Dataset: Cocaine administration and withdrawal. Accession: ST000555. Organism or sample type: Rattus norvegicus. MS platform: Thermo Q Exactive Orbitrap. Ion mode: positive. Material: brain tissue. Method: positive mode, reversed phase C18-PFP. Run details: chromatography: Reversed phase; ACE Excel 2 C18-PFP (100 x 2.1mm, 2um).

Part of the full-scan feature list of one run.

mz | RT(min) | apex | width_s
750.8 | 4.13 | 1.1e5 | 2
745.9 | 4.13 | 1.0e5 | 2
818.5 | 4.13 | 7.3e4 | 3
826.8 | 4.13 | 5.2e4 | 3
914.0 | 4.13 | 5.1e4 | 3
820.5 | 4.13 | 4.3e4 | 3
913.4 | 4.13 | 4.1e4 | 3
989.7 | 4.13 | 4.0e4 | 3
926.1 | 4.13 | 4.0e4 | 4
981.5 | 4.13 | 3.9e4 | 5
867.0 | 4.13 | 3.7e4 | 3
853.1 | 4.13 | 3.3e4 | 3
859.2 | 4.13 | 3.0e4 | 3
911.3 | 4.13 | 3.0e4 | 2
812.8 | 4.14 | 1.4e5 | 4
975.3 | 4.14 | 7.3e4 | 4
831.7 | 4.14 | 5.5e4 | 3
794.0 | 4.14 | 4.8e4 | 2
926.5 | 4.14 | 4.6e4 | 4
955.8 | 4.14 | 4.4e4 | 4
888.0 | 4.14 | 4.1e4 | 3
774.4 | 4.14 | 3.5e4 | 4
813.2 | 4.15 | 1.2e5 | 3
879.1 | 4.15 | 6.2e4 | 4
911.9 | 4.15 | 4.5e4 | 2
445.2 | 4.15 | 4.4e4 | 3
989.5 | 4.15 | 3.9e4 | 2
894.0 | 4.15 | 3.6e4 | 5
251.2 | 4.15 | 3.5e4 | 5
346.3 | 4.15 | 5.2e4 | 2
451.5 | 4.15 | 4.5e4 | 3
914.9 | 4.15 | 4.4e4 | 3
895.1 | 4.15 | 4.4e4 | 5
444.1 | 4.15 | 4.3e4 | 2
735.1 | 4.15 | 4.3e4 | 2
901.4 | 4.15 | 3.8e4 | 5
932.8 | 4.15 | 3.6e4 | 2
438.4 | 4.15 | 3.3e4 | 2
347.3 | 4.15 | 3.2e4 | 4
735.9 | 4.16 | 8.9e4 | 4
426.4 | 4.16 | 5.3e4 | 3
316.1 | 4.16 | 3.8e4 | 3
298.2 | 4.16 | 3.1e4 | 2
730.0 | 4.17 | 4.4e4 | 5
214.0 | 4.17 | 4.0e4 | 3
919.6 | 4.17 | 3.5e4 | 4
315.1 | 4.17 | 3.2e4 | 7
95.5 | 4.17 | 4.6e4 | 5
452.9 | 4.17 | 4.1e4 | 3
873.8 | 4.17 | 3.7e4 | 6
320.1 | 4.17 | 3.4e4 | 3
362.0 | 4.17 | 3.1e4 | 3
810.8 | 4.18 | 1.4e5 | 2
687.6 | 4.18 | 1.2e5 | 2
458.6 | 4.18 | 4.9e4 | 3
453.2 | 4.18 | 4.7e4 | 2
447.3 | 4.18 | 3.7e4 | 2
968.0 | 4.18 | 3.3e4 | 4
892.3 | 4.18 | 3.0e4 | 2
995.9 | 4.19 | 1.1e5 | 2
885.0 | 4.19 | 6.3e4 | 3
942.8 | 4.19 | 6.3e4 | 3
224.2 | 4.19 | 5.3e4 | 5
944.7 | 4.19 | 4.5e4 | 6
913.6 | 4.19 | 4.5e4 | 2
946.7 | 4.19 | 4.5e4 | 5
882.0 | 4.19 | 3.7e4 | 6
884.0 | 4.19 | 3.1e4 | 4
995.6 | 4.19 | 6.8e4 | 3
884.6 | 4.19 | 4.4e4 | 2
958.3 | 4.19 | 3.7e4 | 5
847.5 | 4.19 | 3.5e4 | 5
893.5 | 4.19 | 3.4e4 | 8
889.2 | 4.19 | 3.3e4 | 4
994.2 | 4.19 | 3.1e4 | 4
813.6 | 4.20 | 1.1e5 | 2
709.4 | 4.20 | 8.1e4 | 2
846.7 | 4.20 | 7.2e4 | 5
852.0 | 4.20 | 7.1e4 | 3
948.4 | 4.20 | 6.7e4 | 2
941.8 | 4.20 | 6.3e4 | 5
969.1 | 4.20 | 5.4e4 | 2
823.3 | 4.20 | 5.2e4 | 2
462.0 | 4.20 | 5.1e4 | 3
963.3 | 4.20 | 4.7e4 | 3
467.6 | 4.20 | 4.7e4 | 2
789.6 | 4.20 | 4.5e4 | 5
956.9 | 4.20 | 4.2e4 | 4
474.4 | 4.20 | 4.2e4 | 3
840.4 | 4.20 | 3.8e4 | 6
817.4 | 4.20 | 3.7e4 | 2
984.0 | 4.20 | 3.5e4 | 4
971.1 | 4.20 | 3.1e4 | 4
940.0 | 4.21 | 1.4e5 | 2
827.4 | 4.21 | 7.3e4 | 2
784.4 | 4.21 | 6.2e4 | 3
473.4 | 4.21 | 5.9e4 | 2
287.3 | 4.21 | 5.7e4 | 2
951.1 | 4.21 | 5.7e4 | 4
830.5 | 4.21 | 4.2e4 | 3
